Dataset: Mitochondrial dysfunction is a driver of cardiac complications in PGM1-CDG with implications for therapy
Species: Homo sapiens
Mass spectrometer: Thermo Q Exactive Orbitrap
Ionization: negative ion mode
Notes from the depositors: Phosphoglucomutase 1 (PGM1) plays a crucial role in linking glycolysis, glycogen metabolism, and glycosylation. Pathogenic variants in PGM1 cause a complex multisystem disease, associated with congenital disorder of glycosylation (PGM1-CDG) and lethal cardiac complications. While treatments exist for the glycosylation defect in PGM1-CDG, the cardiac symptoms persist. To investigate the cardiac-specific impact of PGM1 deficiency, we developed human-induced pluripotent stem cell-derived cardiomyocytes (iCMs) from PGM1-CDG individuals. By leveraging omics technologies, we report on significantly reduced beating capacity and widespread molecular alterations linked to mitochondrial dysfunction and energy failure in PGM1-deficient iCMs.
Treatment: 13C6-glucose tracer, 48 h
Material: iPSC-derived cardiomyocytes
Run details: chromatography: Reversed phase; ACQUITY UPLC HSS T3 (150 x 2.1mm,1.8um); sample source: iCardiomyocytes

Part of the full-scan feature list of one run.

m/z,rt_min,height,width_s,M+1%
346.286,31.36,7.4e5,29,-
327.301,31.36,6.3e5,16,-
267.244,31.37,1.8e6,17,-
270.399,31.37,1.6e6,10,19
220.207,31.37,6.0e5,13,-
363.278,31.37,5.1e5,14,-
269.393,31.37,4.9e5,12,-
433.321,31.39,5.4e5,47,-
130.944,31.40,1.0e7,9,-
212.070,31.41,5.6e5,18,-
212.071,31.41,5.3e5,5,-
115.921,31.42,1.4e7,2,-
467.350,31.43,1.0e6,33,-
393.348,31.44,3.0e6,17,25
196.171,31.44,5.5e5,44,-
338.289,31.45,5.1e5,19,-
462.334,31.47,6.8e6,9,28
253.365,31.47,2.4e6,27,-
438.290,31.47,5.7e5,8,24
241.217,31.48,4.8e6,11,16
402.312,31.48,4.2e6,9,26
326.270,31.48,1.8e6,18,-
425.338,31.48,1.1e6,15,26
407.328,31.48,9.9e5,19,25
469.438,31.48,5.5e5,8,32
518.371,31.48,4.8e5,13,32
369.276,31.49,1.3e6,10,24
498.355,31.49,4.8e5,9,27
386.291,31.54,1.2e6,16,23
303.233,31.55,2.4e6,10,23
346.286,31.55,8.4e5,8,-
337.286,31.56,2.6e6,18,-
457.365,31.56,2.5e6,37,29
335.270,31.56,1.6e6,10,22
212.070,31.58,5.4e5,10,-
130.944,31.59,1.0e7,4,-
283.239,31.59,1.3e6,12,17
409.344,31.59,5.8e5,26,-
354.312,31.59,5.6e5,10,27
469.365,31.60,2.2e6,13,27
